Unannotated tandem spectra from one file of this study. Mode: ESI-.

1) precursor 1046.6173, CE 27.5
m/z (Th)  height (%)
72.9918  2
75.0074  7
85.0282  11
87.0075  4
89.0232  2
95.0126  3
99.0076  5
113.0233  13
249.0609  2
267.0721  3
277.2171  28
527.2858  100
528.2895  11

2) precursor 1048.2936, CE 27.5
m/z (Th)  height (%)
132.0206  20
134.0363  23
147.0317  16
148.0394  80
150.0551  100
160.0157  75
161.0236  26
175.0392  87
176.0107  17
191.0342  13
193.0501  19
194.0450  75
342.0977  16
370.0934  13
680.2034  30
856.2512  67
872.2469  37
1048.2941  36

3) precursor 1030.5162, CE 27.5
m/z (Th)  height (%)
74.0234  10
86.0235  4
99.0552  8
128.0343  25
135.0554  3
141.0657  2
143.0453  31
146.0451  3
160.0066  10
177.0333  3
179.0455  8
210.0877  8
254.0782  9
272.0888  16
288.0660  6
306.0764  100
307.0792  5
1030.5160  4

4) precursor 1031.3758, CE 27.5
m/z (Th)  height (%)
89.0231  35
101.0232  19
113.0233  13
119.0339  19
137.0233  23
151.0027  22
165.0184  83
166.0262  44
177.0184  46
179.0341  17
180.0419  39
181.0497  100
192.0420  29
195.0655  41
207.0656  27
225.0763  31
595.2178  18
785.2812  15

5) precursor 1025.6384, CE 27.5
m/z (Th)  height (%)
71.0125  6
73.0282  2
81.0331  3
83.0489  8
85.0282  4
101.0233  6
113.0232  3
161.0448  2
225.1604  8
261.1340  8
303.1443  4
451.3291  5
659.4851  2
677.4965  100
678.4999  14

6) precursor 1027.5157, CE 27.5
m/z (Th)  height (%)
78.9577  36
96.9684  6
152.9949  50
223.0007  6
241.0115  13
277.2170  8
279.2328  37
280.2366  2
315.0484  6
595.2888  100
596.2923  10

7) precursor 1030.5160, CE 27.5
m/z (Th)  height (%)
74.0235  9
86.0235  4
99.0552  9
128.0343  24
135.0552  3
143.0453  31
146.0450  3
160.0065  9
167.0453  3
177.0330  3
179.0454  8
210.0878  7
254.0781  9
272.0888  16
288.0660  6
306.0764  100
307.0796  4
1030.5208  4

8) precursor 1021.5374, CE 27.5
m/z (Th)  height (%)
71.0125  17
72.9919  2
73.0282  4
75.0074  9
83.0126  3
85.0282  13
87.0075  7
89.0232  2
95.0126  2
97.0283  7
99.0075  9
101.0234  2
113.0234  7
125.0233  10
131.0340  4
143.0340  5
1003.5272  2
1021.5381  100

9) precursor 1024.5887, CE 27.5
m/z (Th)  height (%)
78.9577  13
152.9949  19
227.0318  3
245.0426  2
277.2170  100
278.2205  7
279.2325  2
505.2570  95
506.2603  9

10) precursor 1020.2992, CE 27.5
m/z (Th)  height (%)
117.0335  18
136.0156  7
145.0286  58
148.0395  55
149.0475  6
150.0551  100
160.0157  7
161.0237  12
175.0393  6
194.0452  73
296.0931  11
340.0825  6
680.2045  9
722.2147  35
856.2526  9
868.2512  12
874.2614  27
1020.2980  20

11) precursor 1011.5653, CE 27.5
m/z (Th)  height (%)
78.9578  20
152.9950  29
171.0056  8
227.0322  3
245.0430  50
253.2171  23
279.2329  3
481.2574  100
482.2605  8
507.2739  2

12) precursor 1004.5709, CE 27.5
m/z (Th)  height (%)
78.9578  6
214.0480  2
277.2172  5
279.2329  100
280.2359  7
476.2782  53
477.2823  4
527.2863  12

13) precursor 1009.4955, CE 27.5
m/z (Th)  height (%)
71.0126  4
78.9847  3
79.9561  7
80.9639  40
85.0283  2
94.9796  9
122.9747  4
125.0234  2
134.9751  3
148.9905  4
152.9852  5
164.9854  8
225.0071  16
277.2165  2
299.0432  3
577.2687  100
578.2724  12

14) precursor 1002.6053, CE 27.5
m/z (Th)  height (%)
78.9577  22
152.9949  35
171.0055  10
227.0322  2
245.0428  53
253.2170  24
481.2570  100
482.2604  10

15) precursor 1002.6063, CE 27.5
m/z (Th)  height (%)
78.9577  31
96.9684  3
116.9273  2
152.9949  42
171.0055  12
227.0318  2
245.0428  56
253.2170  24
481.2571  100
482.2603  9

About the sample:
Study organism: Portulaca oleracea
MS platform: Q Exactive
Study: Reference metabolome of Portulaca oleracea, several tissues, redundant spectra removed
